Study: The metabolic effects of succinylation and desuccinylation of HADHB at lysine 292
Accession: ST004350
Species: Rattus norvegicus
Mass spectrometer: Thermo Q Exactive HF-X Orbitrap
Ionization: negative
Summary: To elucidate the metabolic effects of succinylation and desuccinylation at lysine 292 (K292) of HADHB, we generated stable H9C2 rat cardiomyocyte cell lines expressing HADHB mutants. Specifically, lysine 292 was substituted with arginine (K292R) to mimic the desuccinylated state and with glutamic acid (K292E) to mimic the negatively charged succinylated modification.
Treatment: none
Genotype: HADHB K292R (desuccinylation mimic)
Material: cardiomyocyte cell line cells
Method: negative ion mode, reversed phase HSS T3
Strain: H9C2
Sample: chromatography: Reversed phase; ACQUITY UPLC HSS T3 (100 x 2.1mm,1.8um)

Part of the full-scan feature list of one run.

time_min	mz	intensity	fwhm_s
8.37	307.2651	1.4e6	7
8.37	425.2016	1.1e6	5
8.37	338.2515	1.0e6	5
8.37	570.4673	8.8e5	6
8.37	147.0838	7.4e5	5
8.37	283.1105	6.9e5	21
8.37	409.2763	5.7e5	14
8.37	680.5093	4.5e5	17
8.37	283.2270	3.6e5	13
8.39	489.2776	5.1e6	29
8.39	89.0234	4.8e6	8
8.39	105.0183	5.5e5	21
8.41	87.0078	1.8e6	12
8.41	703.5494	6.1e5	14
8.41	359.2962	5.9e5	5
8.41	353.3431	5.9e5	8
8.42	92.0241	1.5e6	5
8.42	365.3051	9.6e5	8
8.43	183.0665	8.7e5	6
8.43	185.0823	7.5e5	5
8.43	182.0459	6.8e5	7
8.44	120.0558	4.6e6	5
8.44	118.0397	4.4e6	5
8.44	132.0554	4.0e6	5
8.44	172.0618	3.9e6	5
8.44	186.0771	3.9e6	4
8.44	147.0666	3.6e6	5
8.44	171.0666	3.6e6	5
8.44	121.0506	3.0e6	5
8.44	159.0669	2.9e6	5
8.44	124.0505	2.9e6	5
8.44	134.0348	2.5e6	5
8.44	91.0292	2.5e6	5
8.44	213.0887	2.4e6	8
8.44	91.0205	2.4e6	4
8.44	198.0781	2.2e6	8
8.44	205.0726	2.1e6	5
8.44	116.0241	2.0e6	4
8.44	225.0885	1.7e6	8
8.44	184.0623	1.6e6	5
8.44	310.2751	1.5e6	4
8.44	105.0445	1.5e6	4
8.44	122.0350	1.4e6	6
8.44	158.0465	1.4e6	5
8.44	144.0559	1.4e6	8
8.44	148.0509	1.3e6	5
8.44	135.0298	1.2e6	5
8.44	173.0823	1.2e6	5
8.44	196.0617	1.2e6	6
8.44	108.0193	1.1e6	4
8.44	237.0897	1.1e6	5
8.44	146.0714	1.1e6	8
8.44	143.0349	1.0e6	5
8.44	89.0135	9.4e5	6
8.44	175.0612	9.2e5	8
8.44	161.0824	9.0e5	11
8.44	173.0461	8.7e5	6
8.44	211.0726	8.6e5	8
8.44	149.0460	8.1e5	5
8.44	136.0504	7.7e5	19
8.44	155.0349	7.6e5	5
8.44	239.1045	7.6e5	6
8.44	227.1048	7.4e5	6
8.44	156.0555	7.1e5	6
8.44	142.0403	6.8e5	5
8.44	160.0625	6.4e5	8
8.44	223.0732	5.4e5	3
8.44	95.0240	5.4e5	6
8.44	146.0464	5.3e5	7
8.44	266.1153	5.3e5	5
8.44	202.0732	5.0e5	10
8.44	251.1045	5.0e5	5
8.44	189.0776	5.0e5	4
8.44	229.2139	4.9e5	16
8.44	164.0456	4.8e5	15
8.44	158.0713	4.4e5	5
8.44	200.0573	4.4e5	5
8.44	187.0731	4.1e5	8
8.44	110.0349	4.0e5	8
8.44	99.0189	4.0e5	4
8.44	160.0504	3.9e5	5
8.44	115.0290	3.8e5	5
8.44	187.0970	3.7e5	15
8.44	112.0506	3.6e5	4
8.44	162.0666	3.5e5	14
8.46	597.0865	4.2e5	15
8.46	817.2138	3.9e5	8
8.47	314.0775	5.1e6	4
8.47	297.0469	3.8e6	5
8.47	315.0740	3.0e6	5
8.47	149.0089	2.9e6	5
8.47	93.0001	2.1e6	4
8.47	166.0389	1.4e6	4
8.47	645.1323	1.2e6	5
8.47	167.0369	1.1e6	5
8.47	647.1260	1.0e6	5
8.47	148.0619	9.6e5	5
8.47	225.0617	7.7e5	5
8.47	134.0590	6.9e5	6
8.47	646.1267	6.6e5	5
8.48	230.9860	3.7e5	35
8.49	379.3217	1.2e6	7
8.49	350.3047	7.5e5	5
8.49	327.2892	6.3e5	6
8.49	321.2796	6.2e5	5
8.49	396.3126	6.0e5	8
8.49	369.3358	4.6e5	10
8.49	453.3939	4.3e5	7
8.51	373.0434	1.8e6	25
8.51	323.2582	1.5e6	5
8.51	307.2995	1.2e6	5
8.51	790.5466	7.2e5	12
8.51	113.0233	4.1e5	15
8.51	355.3214	3.8e5	16
8.51	701.5281	3.7e5	11
8.52	351.2891	2.6e6	5
8.52	341.2695	1.1e6	6
8.53	627.5575	2.0e6	5
8.53	421.3685	1.0e6	7
8.53	452.3734	6.3e5	5
8.53	428.3010	5.6e5	6
8.53	396.3472	4.1e5	5
8.53	495.3497	3.4e5	5
8.55	764.5286	5.8e5	8
8.56	120.0559	3.6e6	7
8.56	132.0555	3.2e6	9
8.56	171.0666	3.1e6	9
8.56	172.0619	3.1e6	8
8.56	186.0772	3.0e6	7
8.56	159.0665	2.3e6	13
8.56	121.0507	2.2e6	9
8.56	134.0348	1.7e6	11
8.56	205.0727	1.7e6	8
8.56	188.0935	1.1e6	21
8.56	173.0820	1.0e6	13
8.56	221.0814	3.6e5	12
8.58	92.0242	3.5e6	7
8.58	297.2805	3.4e6	5
8.58	90.0086	3.3e6	7
8.58	116.0241	2.9e6	11
8.58	91.0292	2.9e6	10
8.58	104.0245	2.1e6	4
8.58	182.9880	1.8e6	27
8.58	184.0619	1.4e6	18
8.58	93.0082	1.2e6	3
8.58	108.0193	9.9e5	13
8.58	252.1000	9.0e5	10
8.58	299.2411	8.3e5	6
8.58	171.1015	7.9e5	13
8.58	250.1440	6.3e5	15
8.58	142.0403	5.8e5	7
8.58	82.0287	5.0e5	4
8.58	134.0714	4.7e5	7
8.58	266.1154	4.6e5	7
8.58	223.0727	4.4e5	7
8.58	97.0397	3.8e5	14
8.58	224.0937	3.8e5	7
8.58	99.0189	3.4e5	5
8.60	133.0507	4.3e6	7
8.60	157.0512	4.3e6	7
8.60	118.0399	3.0e6	8
8.60	147.0666	2.6e6	8
8.60	124.0505	1.8e6	10
8.60	109.0396	1.7e6	8
8.60	311.2950	1.1e6	8
8.60	141.0157	9.9e5	20
8.60	233.1537	6.2e5	14
8.60	234.9755	4.9e5	15
8.60	818.5951	3.5e5	5
8.61	481.2666	1.8e6	5
8.61	210.0775	1.2e6	11
8.61	147.0836	1.1e6	5
8.61	325.3110	1.1e6	5
8.61	237.0898	9.9e5	11
8.61	106.0318	9.2e5	7
8.61	89.0135	7.5e5	8
8.61	251.1045	3.4e5	7
8.62	99.0078	5.8e5	19
8.63	158.0462	1.1e6	10
8.63	200.0933	9.6e5	19
8.63	196.0617	8.7e5	11
8.63	148.0509	7.7e5	14
8.63	131.0431	3.8e5	8
8.65	427.2981	1.2e6	14
8.65	423.3845	9.1e5	5
8.65	574.4521	6.7e5	14
8.65	165.0183	5.2e5	16
8.65	157.0132	3.8e5	18
8.66	134.8935	4.6e6	7
8.66	444.3136	1.9e6	8
8.66	790.5361	1.1e6	5
8.66	446.3765	1.0e6	5
8.66	337.2745	9.9e5	10
8.66	284.5176	8.9e5	6
8.66	351.3272	7.5e5	7
8.66	282.0177	7.3e5	6
8.66	817.5023	6.9e5	4
8.66	367.3210	6.8e5	10
8.66	160.9364	4.3e5	7
8.66	659.0388	3.4e5	15
